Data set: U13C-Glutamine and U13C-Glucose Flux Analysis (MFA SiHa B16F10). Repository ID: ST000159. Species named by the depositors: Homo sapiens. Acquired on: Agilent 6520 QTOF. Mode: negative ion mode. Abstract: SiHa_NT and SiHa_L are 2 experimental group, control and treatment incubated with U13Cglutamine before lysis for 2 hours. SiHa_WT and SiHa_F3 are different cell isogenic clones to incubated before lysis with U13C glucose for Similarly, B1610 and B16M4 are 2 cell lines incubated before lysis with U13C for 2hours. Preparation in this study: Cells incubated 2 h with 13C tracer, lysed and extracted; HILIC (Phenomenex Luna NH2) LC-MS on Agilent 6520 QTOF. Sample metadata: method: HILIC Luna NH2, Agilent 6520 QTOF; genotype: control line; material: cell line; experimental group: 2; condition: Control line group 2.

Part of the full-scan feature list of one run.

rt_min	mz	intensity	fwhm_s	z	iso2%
9.90	374.135	1.1e3	19	-	-
9.92	145.063	2.4e3	13	-	-
9.92	431.174	1.2e3	25	-	-
9.93	210.931	2.5e3	30	-	-
9.93	332.090	1.6e3	12	-	-
9.93	329.149	1.5e3	13	-	-
9.93	272.988	1.2e3	5	-	-
9.93	840.570	1.1e3	63	-	-
9.95	330.084	2.5e3	16	-	-
9.95	313.906	2.0e3	24	-	-
9.95	336.897	1.9e3	39	-	-
9.95	390.127	1.9e3	46	-	-
9.95	262.056	1.5e3	76	-	-
9.95	373.127	1.3e3	21	-	-
9.97	388.128	3.5e3	78	-	-
9.97	232.923	2.9e3	42	-	-
9.97	259.919	2.9e3	35	-	-
9.97	775.908	1.7e3	17	-	-
9.97	333.104	1.5e3	26	-	-
9.97	326.034	1.1e3	15	-	-
9.98	372.137	1.8e3	58	-	-
9.98	855.977	1.7e3	30	-	-
9.98	394.972	1.2e3	20	-	-
9.98	515.270	1.0e3	14	-	-
10.00	317.099	1.5e3	7	-	-
10.00	266.148	1.4e3	17	-	-
10.00	637.210	1.3e3	19	-	-
10.00	217.114	1.2e3	12	-	-
10.00	173.092	1.1e3	13	-	-
10.02	395.969	2.3e3	18	-	-
10.02	154.945	1.8e3	59	-	-
10.02	250.046	1.6e3	8	-	-
10.02	415.165	1.4e3	17	-	-
10.02	470.252	1.2e3	35	-	-
10.02	637.214	1.1e3	14	-	-
10.02	458.200	1.1e3	11	-	-
10.03	289.946	2.3e3	12	-	-
10.03	423.179	1.8e3	29	-	-
10.03	269.977	1.5e3	25	-	-
10.03	306.071	1.4e3	32	-	-
10.03	307.952	1.4e3	8	-	-
10.03	776.406	1.3e3	20	2	-
10.03	367.921	1.2e3	13	-	-
10.05	196.008	2.5e3	12	-	-
10.05	392.959	1.9e3	15	-	-
10.05	405.972	1.7e3	10	-	-
10.05	274.984	1.3e3	10	-	-
10.05	304.944	1.1e3	17	-	-
10.05	364.908	1.1e3	12	-	-
10.07	288.985	2.1e3	20	-	-
10.07	364.125	1.9e3	47	-	-
10.07	326.106	1.7e3	12	-	-
10.07	408.983	1.5e3	9	-	-
10.07	283.264	1.4e3	12	-	-
10.07	226.968	1.1e3	12	-	-
10.07	271.982	1.1e3	8	-	-
10.08	272.986	2.5e3	9	-	-
10.08	522.283	1.6e3	9	-	-
10.08	192.998	1.4e3	15	-	-
10.08	581.252	1.3e3	10	1	-
10.08	286.993	1.1e3	6	-	-
10.08	795.559	1.1e3	17	-	-
10.10	283.091	3.3e3	13	-	-
10.10	114.024	2.3e3	10	-	-
10.10	352.130	2.0e3	13	-	-
10.10	303.074	1.8e3	7	-	-
10.10	306.008	1.8e3	9	-	-
10.10	311.092	1.7e3	5	-	-
10.10	229.977	1.6e3	10	-	-
10.10	280.082	1.5e3	13	-	-
10.10	290.069	1.4e3	9	-	-
10.10	163.039	1.4e3	10	-	-
10.10	307.008	1.3e3	9	-	-
10.10	142.050	1.3e3	15	-	-
10.10	89.024	1.2e3	7	-	-
10.10	116.031	1.0e3	14	-	-
10.12	239.069	2.4e3	15	-	-
10.12	135.045	2.0e3	13	-	-
10.12	252.085	1.7e3	6	-	-
10.12	308.095	1.3e3	10	-	-
10.12	300.991	1.2e3	12	-	-
10.12	283.991	1.2e3	10	-	-
10.12	405.068	1.1e3	10	-	-
10.13	225.087	3.4e3	14	-	-
10.13	296.045	3.3e3	5	-	-
10.13	281.082	1.6e3	12	-	-
10.13	408.080	1.4e3	15	-	-
10.13	149.054	1.3e3	16	-	-
10.13	293.022	1.2e3	5	-	-
10.13	162.065	1.2e3	10	-	-
10.13	92.034	1.2e3	16	-	-
10.13	292.135	1.0e3	15	-	-
10.15	160.061	3.5e3	14	-	-
10.15	279.070	3.1e3	13	-	-
10.15	144.037	2.4e3	6	-	-
10.15	331.117	2.3e3	16	-	-
10.15	294.080	1.8e3	10	-	-
10.15	421.103	1.5e3	9	-	-
10.15	164.037	1.2e3	31	-	-
10.15	802.562	1.2e3	53	-	-
10.17	423.104	3.3e3	10	1	-
10.17	304.067	3.2e3	23	-	-
10.17	422.104	2.7e3	15	-	-
10.17	317.116	1.8e3	9	-	-
10.17	126.019	1.3e3	14	-	-
10.17	174.018	1.3e3	7	-	-
10.17	287.054	1.1e3	9	-	-
10.18	318.133	2.4e3	13	-	-
10.18	446.147	2.4e3	10	-	-
10.18	451.179	1.7e3	9	-	-
10.18	129.051	1.4e3	5	-	-
10.18	550.187	1.0e3	11	-	-
10.20	446.154	2.4e3	7	-	-
10.20	315.121	2.1e3	10	-	-
10.20	129.019	1.7e3	9	-	-
10.20	161.994	1.5e3	23	-	-
10.20	172.092	1.4e3	21	-	-
10.20	257.082	1.2e3	17	-	-
10.22	291.996	2.5e3	18	-	-
10.22	1013.038	2.0e3	15	-	-
10.22	131.079	1.5e3	10	-	-
10.22	419.094	1.3e3	18	-	-
10.25	332.069	1.5e3	15	-	-
10.25	440.167	1.1e3	19	-	-
10.27	249.033	2.9e3	34	-	-
10.28	465.170	1.7e3	15	1	-
10.28	444.201	1.4e3	13	-	-
10.30	278.066	2.2e3	16	-	-
10.30	558.361	1.3e3	18	1	-
10.30	219.238	1.1e3	24	-	-
10.32	255.082	3.3e3	18	-	-
10.32	549.175	2.2e3	16	-	-
10.33	116.071	1.7e3	38	-	-
10.35	880.025	3.5e3	9	-	-
10.35	1176.233	3.1e3	6	-	-
10.35	1010.025	2.6e3	20	1	-
10.35	691.975	2.5e3	4	-	-
10.35	1013.033	2.5e3	17	-	-
10.35	1030.012	2.3e3	5	-	-
10.35	237.092	2.0e3	5	-	-
10.35	1033.987	1.4e3	3	-	-
10.37	255.232	3.4e3	61	-	-
10.37	405.156	1.8e3	13	-	-
10.37	880.020	1.7e3	17	-	-
10.37	227.200	1.4e3	24	-	-
10.38	324.075	1.3e3	7	-	-
10.42	304.063	1.9e3	17	-	-
10.43	143.107	1.4e3	16	-	-
10.43	372.119	1.0e3	13	-	-
10.45	221.052	1.6e3	22	-	-
10.45	215.045	1.5e3	23	-	-
10.45	373.161	1.2e3	13	-	-
10.45	287.646	1.1e3	7	-	-
10.45	185.993	1.1e3	16	-	-
10.48	137.035	2.3e3	35	-	-
10.48	144.065	1.6e3	21	-	-
10.52	217.061	3.1e3	25	-	-
10.52	131.045	2.5e3	17	-	-
10.53	129.041	3.3e3	20	-	-
10.53	287.143	3.1e3	17	2	-
10.53	132.049	1.5e3	18	-	-
10.53	215.048	1.4e3	17	-	-
10.53	156.005	1.4e3	15	-	-
10.53	347.136	1.2e3	8	-	-
10.53	309.113	1.1e3	18	-	-
10.55	331.111	2.5e3	25	-	-
10.55	272.007	1.7e3	24	-	-
10.55	130.084	1.6e3	50	-	-
10.55	305.086	1.4e3	8	-	-
10.57	273.995	1.2e3	17	-	-
10.57	180.066	1.1e3	34	-	-
10.58	345.096	2.0e3	22	-	-
10.58	283.266	2.0e3	10	-	-
10.58	391.104	1.2e3	17	-	-
10.58	389.118	1.2e3	28	-	-
10.60	283.263	2.3e3	70	1	-
10.60	325.029	1.5e3	24	-	-
10.62	140.013	1.1e3	26	-	-
10.63	261.054	1.0e3	20	-	-
10.65	286.908	1.3e3	6	-	-
10.67	157.123	1.5e3	102	-	-
10.67	188.033	1.2e3	25	-	-
10.68	234.004	1.7e3	15	-	-
10.68	129.047	1.2e3	6	-	-
10.70	185.022	2.9e3	23	-	-
10.70	233.045	1.4e3	23	-	-
10.70	98.952	1.1e3	18	-	-
10.72	345.090	1.8e3	8	-	-
10.72	122.967	1.4e3	17	-	-
10.72	275.106	1.2e3	19	-	-
10.72	230.918	1.1e3	23	-	-
10.73	136.936	1.8e3	31	-	-
10.73	152.938	1.6e3	30	-	-
10.73	216.041	1.5e3	14	-	-
10.75	246.898	1.5e3	17	-	-
10.75	254.904	1.1e3	20	-	-
10.77	194.939	2.5e3	22	-	-
10.77	156.952	1.6e3	17	-	-
10.77	228.930	1.6e3	14	-	-
10.77	282.009	1.6e3	14	-	-
10.77	176.927	1.3e3	16	-	-
10.77	138.943	1.0e3	18	-	-
10.78	173.957	1.4e3	53	-	-
10.78	74.025	1.4e3	27	-	-
10.78	296.049	1.3e3	12	-	-
10.78	155.946	1.0e3	31	-	-
10.80	352.861	1.5e3	19	-	-
10.80	217.052	1.1e3	7	-	-
10.82	294.902	2.4e3	13	-	-
10.82	129.052	1.2e3	10	-	-
10.82	400.867	1.0e3	12	-	-
10.83	286.904	1.5e3	15	-	-
10.83	334.895	1.4e3	14	-	-
10.83	222.933	1.2e3	20	-	-
10.85	358.889	1.2e3	5	-	-
10.85	178.981	1.2e3	21	-	-
10.87	148.052	2.9e3	23	-	-
10.87	257.046	2.3e3	28	-	-
10.87	174.956	1.4e3	35	-	-
10.87	174.055	1.0e3	13	-	-
10.88	258.047	2.8e3	53	-	-
10.88	280.135	1.2e3	24	-	-
10.90	340.050	1.9e3	47	-	-
10.90	177.984	1.6e3	22	-	-
10.90	116.071	1.5e3	34	-	-
10.92	236.065	3.3e3	27	-	-
10.92	270.942	2.6e3	19	-	-
10.92	272.113	1.8e3	21	-	-
10.92	310.934	1.5e3	20	-	-
10.92	238.958	1.1e3	30	-	-
10.92	339.044	1.0e3	27	-	-
10.92	376.905	1.0e3	17	-	-
10.93	211.076	1.2e3	50	-	-
10.95	336.960	1.1e3	37	-	-
10.97	118.050	2.9e3	66	-	-
10.97	442.134	2.0e3	15	-	-
10.97	215.036	1.1e3	9	-	-
10.98	221.052	3.4e3	14	-	-
10.98	302.950	1.1e3	30	-	-
11.00	443.131	2.3e3	21	1	-
11.00	304.937	1.8e3	29	-	-
11.00	392.936	1.5e3	22	-	-
11.00	422.052	1.4e3	42	-	-
11.00	186.037	1.2e3	45	-	-
11.03	462.927	1.5e3	24	-	-
11.03	544.908	1.3e3	12	-	-
11.05	386.941	2.3e3	37	-	-
11.05	320.972	1.6e3	24	-	-
11.07	274.127	2.3e3	22	2	-
11.07	178.985	1.1e3	9	-	-
11.08	94.981	1.6e3	86	-	-
11.10	652.872	1.2e3	6	-	-
11.12	468.943	1.9e3	12	-	-
11.12	544.921	1.8e3	15	-	-
11.12	528.957	1.5e3	19	-	-
11.12	272.106	1.4e3	6	-	-
11.13	734.874	2.0e3	16	1	-
11.13	329.989	1.8e3	19	-	-
11.13	369.979	1.1e3	27	-	-
11.13	467.177	1.0e3	22	-	-
11.15	600.242	1.2e3	7	-	-
11.15	402.984	1.2e3	18	-	-
11.15	478.974	1.1e3	14	-	-
11.17	314.130	1.3e3	17	-	-
11.17	216.022	1.3e3	25	-	-
11.17	479.176	1.0e3	14	-	-
11.18	874.897	2.0e3	6	-	-
11.18	622.906	1.3e3	4	-	-
11.18	412.995	1.3e3	17	-	-
11.20	235.181	2.4e3	114	-	-
11.20	626.915	1.8e3	9	-	-
11.20	634.931	1.2e3	17	-	-
11.20	560.960	1.1e3	7	-	-
11.20	711.890	1.0e3	13	-	-
11.22	389.309	1.6e3	11	-	-
11.22	177.987	1.1e3	5	-	-
11.22	736.904	1.1e3	10	-	-
11.23	466.953	1.2e3	37	-	-
11.23	878.943	1.1e3	5	-	-
11.23	359.120	1.1e3	5	-	-
11.25	220.064	2.5e3	19	-	-
11.25	377.187	2.1e3	9	-	-
11.25	304.940	1.6e3	15	-	-
11.25	433.278	1.3e3	5	-	-
11.25	396.181	1.3e3	10	-	-
11.25	572.918	1.2e3	17	-	-
11.25	507.294	1.2e3	5	-	-
11.25	958.954	1.1e3	7	-	-
11.27	263.104	2.1e3	15	-	-
11.27	806.973	1.9e3	6	-	-
11.27	491.301	1.6e3	6	-	-
11.27	446.252	1.3e3	33	-	-
11.27	477.285	1.2e3	11	-	-
11.27	648.915	1.2e3	10	-	-
11.27	539.315	1.2e3	26	-	-
11.27	529.287	1.2e3	13	-	-
11.27	695.914	1.1e3	21	-	-
11.27	651.903	1.1e3	15	-	-
11.27	508.288	1.0e3	12	-	-
11.28	599.232	2.8e3	82	-	-
11.28	794.921	1.3e3	13	-	-
11.28	492.289	1.2e3	6	-	-
11.30	291.101	2.5e3	32	-	-
11.30	797.000	2.3e3	5	-	-
11.30	208.071	2.2e3	21	-	-
11.30	608.976	2.2e3	19	-	-
11.30	139.043	1.6e3	30	-	-
11.30	283.264	1.6e3	129	-	-
11.30	462.273	1.3e3	30	-	-
11.30	446.971	1.3e3	12	-	-
11.30	643.370	1.2e3	19	-	-
11.30	533.305	1.2e3	10	-	-
11.30	581.361	1.2e3	13	-	-
11.30	601.232	1.1e3	12	-	-
11.30	451.984	1.1e3	22	-	-
11.30	517.303	1.1e3	32	-	-
11.30	645.353	1.1e3	23	-	-
11.32	626.923	2.2e3	64	-	-
11.32	461.285	2.0e3	31	-	-
11.32	880.924	1.6e3	10	-	-
11.32	363.205	1.6e3	40	-	-
11.32	434.258	1.3e3	14	-	-
11.32	510.291	1.3e3	19	-	-
11.32	607.371	1.2e3	12	-	-
11.32	547.307	1.0e3	9	-	-
11.32	1020.974	1.0e3	14	-	-
11.33	389.307	1.7e3	8	-	-
11.33	234.080	1.6e3	64	-	-
11.33	560.965	1.2e3	7	-	-
11.33	830.893	1.1e3	9	-	-
11.33	850.888	1.1e3	9	-	-
11.33	617.348	1.1e3	10	-	-
11.33	900.903	1.0e3	16	-	-
11.33	418.242	1.0e3	26	-	-
11.35	174.059	2.8e3	15	-	-
11.35	511.318	2.0e3	11	-	-
11.35	396.971	1.4e3	67	-	-
11.35	860.967	1.3e3	13	-	-
11.35	503.296	1.3e3	14	-	-
11.35	120.037	1.1e3	10	-	-
11.35	143.106	1.1e3	68	-	-
11.35	875.899	1.1e3	18	1	-
11.37	257.048	3.4e3	19	-	-
11.37	200.056	1.9e3	14	-	-
11.37	770.884	1.2e3	5	-	-
11.37	808.853	1.0e3	17	-	-
11.37	335.145	1.0e3	8	-	-
11.38	217.101	2.4e3	35	-	-
11.38	705.984	2.1e3	9	-	-
11.38	806.979	2.1e3	56	-	-
11.38	200.054	1.9e3	56	-	-
11.38	318.147	1.7e3	55	-	-
11.38	600.233	1.5e3	17	-	-
11.38	682.943	1.2e3	22	-	-
11.38	737.405	1.2e3	21	-	-
11.38	711.909	1.2e3	18	-	-
11.38	735.376	1.2e3	20	-	-
11.38	794.912	1.1e3	5	-	-
11.40	522.944	3.2e3	99	-	-
11.40	708.912	1.8e3	32	-	-
11.40	202.053	1.8e3	30	-	-
11.40	402.988	1.5e3	23	-	-
11.40	642.951	1.5e3	16	-	-
11.40	619.012	1.3e3	31	-	-
11.40	364.978	1.2e3	19	-	-
11.40	850.901	1.2e3	32	-	-
11.40	450.278	1.1e3	28	-	-
11.42	118.970	2.2e3	78	-	-
11.42	471.031	1.9e3	11	-	-
11.42	772.982	1.6e3	7	-	-
11.42	878.950	1.6e3	16	-	-
11.42	495.294	1.2e3	9	-	-
11.42	457.293	1.2e3	6	-	-
11.42	709.360	1.0e3	25	-	-
11.42	717.928	1.0e3	13	-	-
11.43	211.069	2.2e3	8	-	-
11.43	392.287	1.8e3	11	-	-
11.43	306.149	1.5e3	29	-	-
11.43	261.126	1.5e3	29	-	-
11.43	845.956	1.3e3	40	-	-
11.43	730.915	1.3e3	11	-	-
11.43	421.230	1.0e3	14	-	-
11.45	604.945	2.6e3	47	-	-
11.45	463.283	1.7e3	24	-	-
11.45	412.993	1.6e3	12	-	-
11.45	706.916	1.0e3	6	-	-
11.47	380.105	2.3e3	25	-	-
11.47	576.999	1.6e3	29	-	-
11.47	330.995	1.6e3	60	-	-
11.47	462.107	1.5e3	22	-	-
11.47	724.956	1.3e3	7	-	-
11.47	699.390	1.2e3	24	-	-
11.47	433.280	1.2e3	8	-	-
11.47	666.923	1.2e3	31	-	-
11.47	575.314	1.1e3	15	-	-
11.48	60.018	2.3e3	87	-	-
11.48	615.983	2.0e3	76	-	-
11.48	610.955	1.9e3	45	-	-
11.48	816.884	1.8e3	34	-	-
11.48	172.022	1.7e3	26	-	-
